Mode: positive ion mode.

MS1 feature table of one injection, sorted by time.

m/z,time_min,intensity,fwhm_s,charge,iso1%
101.077,8.99,8.1e0,3,-,-
145.937,9.00,1.6e1,8,-,-
141.964,9.01,4.4e1,9,-,-
169.981,9.02,1.4e1,3,-,-
158.008,9.06,2.3e1,10,-,-
139.992,9.06,2.1e1,17,-,-
474.254,9.09,4.4e1,10,-,-
486.109,9.09,2.4e1,6,-,-
369.179,9.10,1.6e1,4,-,-
112.966,9.10,1.2e1,8,-,-
795.332,9.10,1.1e1,5,-,-
488.257,9.10,1.1e1,4,-,-
466.232,9.11,2.9e1,8,-,-
366.042,9.11,1.3e1,5,-,-
149.030,9.12,9.1e0,7,-,-
121.068,9.13,4.7e1,7,-,-
790.386,9.13,2.3e1,6,-,-
366.053,9.13,1.5e1,5,-,-
117.963,9.13,8.7e0,4,-,-
791.378,9.14,1.7e1,5,-,-
488.275,9.15,1.6e1,3,-,-
143.965,9.15,1.5e1,5,-,-
141.002,9.15,1.0e1,3,-,-
111.523,9.17,2.1e1,13,-,-
156.976,9.17,1.1e1,6,-,-
113.016,9.17,1.0e1,7,-,-
159.970,9.19,1.4e1,9,-,-
258.890,9.19,1.0e1,5,-,-
131.976,9.19,8.4e0,2,-,-
172.004,9.23,1.3e1,3,-,-
140.996,9.23,1.1e1,3,-,-
186.963,9.24,5.1e1,15,-,-
141.967,9.24,3.9e1,9,-,-
241.888,9.24,1.4e1,7,-,-
158.006,9.25,2.7e1,6,-,-
145.933,9.25,1.3e1,14,-,-
169.983,9.26,1.5e1,5,-,-
101.507,9.26,8.1e0,4,-,-
112.518,9.28,1.2e1,15,-,-
143.965,9.29,2.4e1,5,-,-
171.999,9.30,1.7e1,5,-,-
114.972,9.30,1.1e1,18,-,-
141.965,9.32,4.3e1,30,-,-
303.884,9.32,1.1e1,4,-,-
115.969,9.34,2.3e1,12,-,-
112.959,9.37,1.4e1,9,-,-
117.963,9.37,1.3e1,2,-,-
111.989,9.38,2.2e1,13,-,-
184.989,9.38,1.9e1,12,-,-
101.072,9.38,9.1e0,5,-,-
154.990,9.42,1.5e1,7,-,-
139.994,9.45,2.3e1,4,-,-
130.014,9.45,1.8e1,3,-,-
156.971,9.45,1.2e1,2,-,-
102.016,9.45,1.1e1,5,-,-
111.520,9.46,1.8e1,7,-,-
143.968,9.49,1.2e1,10,-,-
143.962,9.50,1.7e1,9,-,-
111.984,9.50,2.2e1,7,-,-
113.017,9.50,8.6e0,4,-,-
169.983,9.51,1.5e1,3,-,-
102.011,9.52,1.3e1,6,-,-
114.968,9.52,8.6e0,3,-,-
241.896,9.56,1.6e1,14,-,-
137.972,9.57,9.1e0,4,-,-
114.973,9.59,1.4e1,4,-,-
112.520,9.61,1.2e1,27,-,-
186.961,9.61,5.1e1,14,-,-
143.969,9.61,1.1e1,4,-,-
100.016,9.61,9.1e0,4,-,-
113.017,9.62,1.3e1,16,-,-
130.015,9.63,1.5e1,5,-,-
112.960,9.65,1.4e1,10,-,-
141.000,9.66,1.0e1,7,-,-
194.124,9.67,1.1e1,5,-,-
111.987,9.67,2.3e1,15,-,-
156.988,9.68,1.0e1,3,-,-
153.989,9.68,1.0e1,3,-,-
115.969,9.69,2.7e1,18,-,-
112.964,9.69,2.3e1,5,-,-
158.009,9.69,2.2e1,3,-,-
111.522,9.69,1.9e1,12,-,-
111.983,9.70,1.9e1,9,-,-
241.895,9.70,1.6e1,6,-,-
139.993,9.71,2.5e1,5,-,-
114.974,9.72,1.2e1,11,-,-
159.972,9.73,1.0e1,4,-,-
293.216,9.74,9.1e0,6,-,-
117.965,9.75,8.1e0,3,-,-
139.990,9.76,2.3e1,5,-,-
186.961,9.78,4.1e1,7,-,-
102.013,9.78,1.1e1,8,-,-
100.016,9.78,9.1e0,7,-,-
258.893,9.78,9.1e0,4,-,-
141.964,9.83,3.9e1,9,-,-
143.970,9.84,1.6e1,4,-,-
130.970,9.85,5.2e1,20,-,-
183.084,9.85,2.9e1,2,-,-
113.021,9.86,1.1e1,3,-,-
158.004,9.89,2.7e1,8,-,-
156.970,9.89,8.5e0,7,-,-
115.970,9.89,2.0e1,5,-,-
101.071,9.89,8.1e0,11,-,-
112.963,9.90,1.6e1,7,-,-
171.992,9.90,1.5e1,6,-,-
113.017,9.90,1.3e1,4,-,-
141.001,9.91,1.5e1,6,-,-
154.993,9.93,2.3e1,18,-,-
130.013,9.94,1.5e1,17,-,-
112.518,9.95,1.3e1,11,-,-
165.990,9.95,1.0e1,4,-,-
158.007,9.99,2.1e1,8,-,-
145.935,10.00,1.9e1,4,-,-
141.963,10.02,3.4e1,8,-,-
143.962,10.03,1.9e1,11,-,-
186.965,10.04,5.2e1,6,-,-
111.985,10.04,1.8e1,7,-,-
415.212,10.05,2.5e1,5,-,-
115.967,10.05,2.4e1,11,-,-
460.286,10.05,2.1e1,3,-,-
172.000,10.05,1.0e1,5,-,-
117.964,10.07,1.0e1,8,-,-
156.977,10.10,1.4e1,4,-,-
169.985,10.10,1.5e1,4,-,-
186.961,10.13,4.5e1,7,-,-
460.276,10.13,1.7e1,3,-,-
172.000,10.13,1.2e1,3,-,-
135.117,10.13,1.0e1,7,-,-
111.982,10.14,2.4e1,3,-,-
415.224,10.14,2.0e1,4,-,-
158.011,10.14,2.0e1,5,-,-
154.994,10.14,1.6e1,5,-,-
112.516,10.14,1.0e1,7,-,-
102.011,10.14,9.4e0,3,-,-
141.968,10.15,4.1e1,6,-,-
169.981,10.16,1.3e1,3,-,-
130.015,10.16,1.5e1,9,-,-
112.521,10.18,1.1e1,13,-,-
130.970,10.19,4.6e1,36,-,-
184.991,10.21,2.6e1,19,-,-
159.970,10.21,1.4e1,4,-,-
114.975,10.21,1.3e1,4,-,-
186.962,10.22,4.5e1,11,-,-
360.317,10.22,2.5e1,5,-,-
337.241,10.22,2.4e1,5,-,-
346.302,10.23,2.8e1,9,-,-
117.963,10.23,1.6e1,6,-,-
169.984,10.23,1.3e1,7,-,-
115.968,10.25,2.6e1,8,-,-
153.983,10.26,8.9e0,5,-,-
158.007,10.27,2.6e1,12,-,-
113.017,10.27,1.8e1,4,-,-
361.317,10.27,1.0e1,4,-,-
143.968,10.27,1.5e1,6,-,-
705.337,10.28,3.6e1,7,2,63
569.253,10.28,1.8e1,6,-,-
704.850,10.28,1.5e1,4,-,-
130.010,10.28,1.4e1,3,-,-
516.324,10.28,1.3e1,5,-,-
159.979,10.28,1.2e1,4,-,-
102.018,10.28,1.1e1,5,-,-
286.126,10.28,1.0e1,4,-,-
172.002,10.28,8.8e0,5,-,-
368.146,10.29,4.4e1,7,-,-
677.384,10.29,3.6e1,10,1,53
730.798,10.29,9.1e0,4,-,-
732.302,10.30,2.4e1,7,-,-
568.241,10.30,1.4e1,7,-,-
262.233,10.30,1.4e1,8,-,-
355.287,10.30,1.1e1,4,-,-
700.365,10.31,4.2e1,7,-,-
515.324,10.31,2.9e1,4,-,-
143.962,10.31,2.2e1,4,-,-
366.148,10.32,4.4e1,9,-,-
285.123,10.32,1.5e1,7,-,-
337.240,10.32,9.1e0,4,-,-
571.242,10.32,2.3e1,7,-,-
100.512,10.32,1.7e1,4,-,-
407.193,10.32,9.1e0,4,-,-
335.267,10.33,5.3e1,8,-,-
701.345,10.33,2.6e1,6,-,-
369.148,10.34,1.2e1,10,-,-
112.959,10.34,1.0e1,4,-,-
269.186,10.34,1.0e1,2,-,-
660.377,10.35,3.9e1,10,1,21
704.828,10.36,1.5e1,5,-,-
114.971,10.36,1.2e1,6,-,-
615.313,10.38,1.6e1,4,-,-
140.999,10.38,1.3e1,5,-,-
367.655,10.39,3.0e1,3,-,-
143.962,10.42,2.1e1,10,-,-
102.014,10.43,9.1e0,8,-,-
186.963,10.43,4.1e1,13,-,-
141.961,10.43,3.2e1,3,-,-
111.986,10.47,1.9e1,9,-,-
112.519,10.47,1.2e1,17,-,-
158.005,10.50,2.1e1,3,-,-
117.962,10.51,1.1e1,4,-,-
101.072,10.52,1.3e1,6,-,-
520.280,10.53,4.9e1,5,1,37
515.332,10.55,1.8e1,10,-,-
731.300,10.56,4.2e1,9,-,-
139.992,10.56,3.9e1,20,-,-
367.151,10.56,3.7e1,8,-,-
143.964,10.56,2.2e1,12,-,-
571.263,10.56,1.1e1,8,-,-
261.227,10.57,3.5e1,8,-,-
705.834,10.57,1.0e1,6,-,-
497.314,10.58,2.5e1,4,-,-
569.247,10.58,1.1e1,5,-,-
112.962,10.58,1.0e1,5,-,-
269.187,10.58,1.0e1,5,-,-
701.360,10.59,2.2e1,7,-,-
182.972,10.59,1.7e1,4,-,-
141.002,10.59,1.7e1,4,-,-
497.322,10.60,2.3e1,4,-,-
336.272,10.60,1.7e1,6,-,-
368.154,10.60,1.8e1,3,-,-
101.076,10.61,1.0e1,7,-,-
115.969,10.62,2.5e1,28,-,-
595.295,10.63,2.4e1,3,-,-
142.994,10.63,1.4e1,5,-,-
705.338,10.65,1.5e1,8,-,-
366.156,10.66,1.3e1,3,-,-
140.997,10.66,1.1e1,4,-,-
492.268,10.68,1.3e1,5,-,-
159.967,10.68,1.0e1,4,-,-
477.289,10.70,2.7e1,7,-,-
186.963,10.71,3.7e1,4,-,-
158.006,10.72,2.6e1,13,-,-
153.989,10.72,9.1e0,3,-,-
159.972,10.75,1.3e1,10,-,-
143.967,10.76,2.6e1,10,-,-
156.996,10.76,1.0e1,4,-,-
130.971,10.77,3.2e1,47,-,-
492.288,10.77,1.3e1,3,-,-
130.014,10.77,1.2e1,7,-,-
111.986,10.78,1.6e1,6,-,-
241.891,10.79,1.7e1,4,-,-
186.966,10.80,4.2e1,5,-,-
100.510,10.80,3.3e1,23,-,-
128.957,10.81,3.6e1,12,-,-
139.025,10.82,8.3e0,6,-,-
113.019,10.83,1.3e1,2,-,-
113.017,10.86,1.6e1,14,-,-
158.010,10.87,2.5e1,7,-,-
111.986,10.87,1.6e1,4,-,-
165.990,10.87,1.0e1,6,-,-
114.971,10.87,8.1e0,4,-,-
112.518,10.89,1.7e1,6,-,-
111.522,10.90,3.0e1,52,-,-
165.996,10.92,1.3e1,5,-,-
112.967,10.93,1.2e1,10,-,-
348.139,10.93,9.1e0,3,-,-
158.006,10.93,2.3e1,5,-,-
112.521,10.94,1.6e1,8,-,-
171.992,10.97,8.8e0,3,-,-
128.954,10.98,3.2e1,13,-,-
111.987,10.98,1.8e1,6,-,-
144.989,10.98,9.0e0,6,-,-
156.974,10.98,1.1e1,4,-,-
101.074,10.98,1.1e1,9,-,-
142.996,10.98,8.3e0,12,-,-
158.010,11.01,2.4e1,6,-,-
130.012,11.01,1.4e1,12,-,-
141.965,11.03,5.2e1,36,-,-
112.965,11.03,1.8e1,5,-,-
139.994,11.05,2.8e1,6,-,-
661.389,11.05,9.3e0,3,-,-
169.981,11.06,1.1e1,8,-,-
355.294,11.08,1.4e1,5,-,-
139.993,11.09,3.7e1,13,-,-
115.968,11.09,2.5e1,39,-,-
112.518,11.09,1.9e1,10,-,-
696.420,11.09,1.1e1,6,-,-
561.187,11.09,9.8e0,4,-,-
505.266,11.11,5.2e1,7,-,-
469.252,11.11,1.5e1,4,-,-
241.888,11.12,2.5e1,8,-,-
128.957,11.13,3.5e1,4,-,-
506.263,11.13,2.0e1,4,-,-
141.966,11.14,4.6e1,6,-,-
186.962,11.14,3.3e1,7,-,-
335.262,11.14,1.1e1,5,-,-
111.986,11.14,1.5e1,8,-,-
100.014,11.15,1.1e1,5,-,-
487.256,11.16,3.4e1,10,-,-
469.240,11.18,1.8e1,6,-,-
141.000,11.18,1.5e1,15,-,-
169.985,11.18,1.1e1,5,-,-
337.279,11.19,4.4e1,8,-,-
158.006,11.19,2.0e1,12,-,-
559.183,11.20,1.1e1,4,-,-
144.982,11.20,9.1e0,2,-,-
171.999,11.21,1.3e1,5,-,-
471.156,11.21,1.0e1,4,-,-
412.216,11.22,1.9e1,3,-,-
112.961,11.22,1.3e1,12,-,-
581.302,11.24,1.7e1,4,-,-
452.248,11.25,2.4e1,10,-,-
117.963,11.25,1.5e1,3,-,-
596.313,11.25,1.7e1,4,-,-
240.102,11.25,1.7e1,6,-,-
165.991,11.25,1.0e1,5,-,-
128.953,11.26,2.7e1,4,-,-
634.209,11.27,1.2e1,7,-,-
112.518,11.27,1.2e1,6,-,-
186.967,11.28,3.9e1,11,-,-
184.987,11.28,2.1e1,5,-,-
480.304,11.28,2.0e1,7,-,-
601.269,11.28,1.3e1,5,-,-
635.213,11.29,3.6e1,10,-,-
128.957,11.29,3.1e1,17,-,-
158.008,11.29,2.0e1,6,-,-
638.196,11.29,9.8e0,4,-,-
537.315,11.31,4.9e1,7,-,-
546.369,11.31,1.8e1,5,-,-
560.380,11.31,1.1e1,3,-,-
335.260,11.31,3.0e1,3,-,-
637.202,11.31,1.8e1,4,-,-
633.211,11.32,3.5e1,8,-,-
581.290,11.32,1.8e1,8,-,-
568.236,11.32,1.8e1,7,-,-
186.963,11.33,4.4e1,8,-,-
532.354,11.33,3.3e1,10,-,-
596.330,11.33,1.6e1,5,-,-
571.236,11.34,1.0e1,6,-,-
114.971,11.34,8.1e0,3,-,-
184.993,11.35,2.3e1,7,-,-
538.319,11.35,2.1e1,6,-,-
571.260,11.35,1.1e1,5,-,-
140.997,11.36,1.5e1,3,-,-
570.255,11.36,9.1e0,4,-,-
596.312,11.37,2.1e1,4,-,-
113.017,11.40,1.8e1,18,-,-
497.313,11.41,4.2e1,6,-,-
241.892,11.41,2.4e1,20,-,-
182.196,11.41,9.7e0,2,-,-
223.992,11.42,1.1e1,3,-,-
243.893,11.42,1.2e1,3,-,-
460.291,11.42,9.1e0,4,-,-
111.986,11.44,1.5e1,9,-,-
275.205,11.44,1.5e1,4,-,-
117.963,11.45,1.4e1,3,-,-
141.963,11.46,3.9e1,18,-,-
523.288,11.46,2.6e1,4,-,-
469.238,11.46,2.4e1,8,-,-
143.963,11.47,2.5e1,18,-,-
487.257,11.47,4.8e1,10,-,-
130.014,11.47,1.7e1,3,-,-
505.256,11.47,1.0e1,4,1,35
333.247,11.48,2.4e1,10,-,-
488.252,11.48,1.8e1,7,-,-
560.195,11.48,1.4e1,5,-,-
507.276,11.49,4.3e1,4,-,-
527.261,11.49,1.0e1,3,-,-
490.273,11.50,1.1e1,2,-,-
165.993,11.50,1.1e1,12,-,-
336.267,11.53,3.6e1,2,-,-
141.002,11.53,1.9e1,16,-,-
275.211,11.53,9.1e0,5,-,-
156.983,11.53,1.1e1,5,-,-
130.969,11.54,2.2e1,5,-,-
169.978,11.54,1.3e1,3,-,-
560.380,11.55,2.0e1,5,-,-
311.029,11.55,1.0e1,5,-,-
568.235,11.56,1.8e1,8,-,-
560.188,11.56,1.4e1,4,-,-
532.350,11.57,4.7e1,10,-,-
261.231,11.57,3.8e1,4,-,-
546.372,11.57,2.0e1,3,-,-
489.275,11.58,2.4e1,5,-,-
469.245,11.58,1.4e1,2,-,-
412.205,11.58,1.0e1,4,-,-
113.020,11.58,1.7e1,7,-,-
452.250,11.58,1.4e1,4,-,-
158.006,11.59,2.0e1,13,-,-
497.310,11.59,1.6e1,5,-,-
571.237,11.59,1.4e1,4,-,-
144.991,11.61,9.1e0,3,-,-
143.962,11.62,2.2e1,5,-,-
159.972,11.63,1.2e1,7,-,-
130.013,11.64,1.3e1,5,-,-
128.957,11.64,2.1e1,9,-,-
153.986,11.64,9.1e0,4,-,-
579.289,11.65,4.9e1,9,-,-
140.999,11.65,1.9e1,4,-,-
580.303,11.65,1.6e1,6,-,-
102.035,11.65,9.1e0,4,-,-
184.996,11.66,2.1e1,5,-,-
338.286,11.66,1.7e1,8,-,-
101.077,11.66,1.2e1,3,-,-
186.967,11.67,3.7e1,4,-,-
537.308,11.67,2.9e1,4,-,-
579.303,11.68,4.4e1,5,-,-
169.987,11.68,9.1e0,8,-,-
112.519,11.69,2.0e1,14,-,-
137.965,11.69,9.8e0,7,-,-
598.317,11.70,1.5e1,10,-,-
186.963,11.71,3.0e1,7,-,-
